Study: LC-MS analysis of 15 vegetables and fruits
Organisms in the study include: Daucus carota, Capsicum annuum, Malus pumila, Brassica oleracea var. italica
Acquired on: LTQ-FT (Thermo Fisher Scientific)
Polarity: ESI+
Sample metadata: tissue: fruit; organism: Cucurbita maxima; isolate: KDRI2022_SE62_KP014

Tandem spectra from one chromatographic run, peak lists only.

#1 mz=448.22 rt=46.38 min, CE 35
[151.02, 15] [159.44, 8] [191.18, 6] [197.92, 7] [205.25, 8] [209.15, 9] [219.23, 13] [241.15, 12] [250.35, 11] [251.07, 13]
[267.24, 6] [268.83, 43] [272.38, 6] [286.99, 81] [299.05, 14] [300.11, 8] [301.18, 50] [302.71, 34] [317.56, 7] [349.06, 24]
[359.08, 10] [366.75, 22] [367.39, 8] [370.25, 9] [373.06, 7] [373.71, 9] [381.27, 10] [385.11, 6] [389.08, 30] [395.28, 28]
[402.47, 11] [426.55, 23] [428.03, 8] [430.21, 100] [431.17, 26] [442.51, 7]

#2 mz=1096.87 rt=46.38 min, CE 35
[341.26, 16] [381.29, 12] [390.31, 9] [396.47, 11] [426.26, 10] [472.36, 7] [482.38, 9] [509.44, 14] [537.60, 10] [580.75, 13]
[583.99, 21] [585.47, 13] [608.61, 11] [679.33, 20] [683.31, 65] [684.66, 15] [685.42, 16] [693.36, 36] [707.44, 100] [708.49, 25]
[773.93, 20] [782.45, 68] [783.25, 22] [949.60, 5] [969.32, 5] [1067.45, 28] [1071.52, 30] [1072.32, 72] [1082.58, 71] [1084.26, 87]

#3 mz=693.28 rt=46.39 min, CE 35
[259.20, 4] [301.10, 9] [319.19, 19] [337.10, 16] [643.18, 7] [657.24, 10] [675.22, 100]

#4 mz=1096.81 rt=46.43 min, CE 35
[456.53, 7] [509.37, 27] [533.64, 4] [584.35, 28] [585.23, 4] [594.39, 8] [608.32, 12] [609.55, 10] [634.08, 4] [683.56, 100]
[684.36, 12] [707.50, 13] [782.41, 43] [783.47, 23] [784.36, 13] [996.15, 8] [1054.81, 21] [1055.48, 4] [1071.59, 4] [1075.00, 76]
[1078.84, 35]

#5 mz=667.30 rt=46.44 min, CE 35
[452.26, 13] [478.24, 8] [496.16, 4] [510.19, 71] [591.29, 4] [599.35, 3] [617.27, 9] [631.31, 6] [635.23, 100] [649.06, 12]

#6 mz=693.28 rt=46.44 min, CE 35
[259.15, 4] [300.98, 11] [319.18, 19] [337.04, 20] [642.95, 8] [657.21, 7] [674.75, 13] [675.39, 100]

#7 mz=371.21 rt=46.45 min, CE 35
[121.14, 2] [133.01, 6] [134.94, 2] [146.94, 3] [151.13, 6] [163.10, 4] [177.09, 3] [190.95, 18] [209.03, 100] [283.20, 5]
[289.16, 2] [300.90, 3] [309.34, 5] [323.13, 11] [325.08, 4] [335.32, 4] [339.14, 2] [353.08, 40] [353.79, 6] [362.67, 4]
[364.92, 2]

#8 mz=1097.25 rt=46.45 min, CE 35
[357.19, 9] [397.11, 4] [403.69, 9] [408.45, 4] [426.10, 7] [456.42, 9] [481.29, 5] [509.97, 4] [556.03, 9] [584.70, 9]
[608.42, 12] [609.58, 13] [624.44, 3] [677.96, 3] [679.41, 3] [683.45, 51] [684.36, 6] [693.56, 12] [707.39, 8] [753.15, 3]
[763.56, 4] [782.41, 100] [783.53, 21] [784.24, 6] [923.68, 4] [941.84, 5] [996.89, 4] [999.65, 4] [1043.25, 29] [1064.24, 5]
[1069.75, 30] [1071.74, 50] [1075.51, 16] [1081.78, 17] [1082.85, 6] [1084.15, 20]

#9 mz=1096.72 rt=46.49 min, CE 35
[353.04, 4] [357.14, 7] [392.50, 9] [396.26, 9] [426.42, 35] [495.39, 25] [509.52, 10] [525.53, 6] [584.20, 4] [636.09, 5]
[683.46, 100] [707.03, 16] [782.41, 27] [783.39, 23] [787.81, 11] [806.52, 8] [921.80, 5] [936.54, 12] [1034.63, 8] [1056.08, 20]
[1069.69, 42] [1071.51, 35] [1072.67, 44] [1075.38, 8] [1078.34, 26] [1079.49, 10] [1080.71, 15] [1081.99, 10]

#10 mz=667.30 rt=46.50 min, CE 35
[401.15, 3] [452.23, 16] [478.22, 8] [496.05, 5] [510.19, 81] [591.35, 4] [599.20, 3] [607.12, 2] [617.21, 12] [631.13, 5]
[635.22, 100] [648.48, 2] [649.18, 8]

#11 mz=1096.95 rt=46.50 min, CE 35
[357.19, 5] [365.03, 6] [379.56, 3] [392.19, 16] [451.79, 8] [481.40, 4] [494.62, 5] [495.36, 11] [509.19, 10] [567.21, 4]
[584.38, 14] [585.66, 3] [608.40, 14] [610.27, 3] [665.58, 4] [683.43, 57] [684.65, 3] [685.28, 9] [693.18, 4] [707.59, 41]
[708.69, 7] [782.26, 100] [783.48, 21] [805.03, 15] [861.87, 9] [881.23, 8] [921.61, 3] [996.19, 22] [997.45, 10] [1011.35, 10]
[1055.40, 8] [1066.90, 77] [1071.32, 4] [1072.58, 17] [1078.69, 9] [1079.39, 3]

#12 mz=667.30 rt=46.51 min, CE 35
[452.24, 6] [453.23, 10] [478.29, 5] [479.25, 5] [497.04, 4] [510.21, 34] [511.20, 68] [576.02, 3] [600.16, 4] [618.23, 12]
[632.17, 6] [635.32, 22] [636.17, 100] [649.54, 2] [650.29, 7]
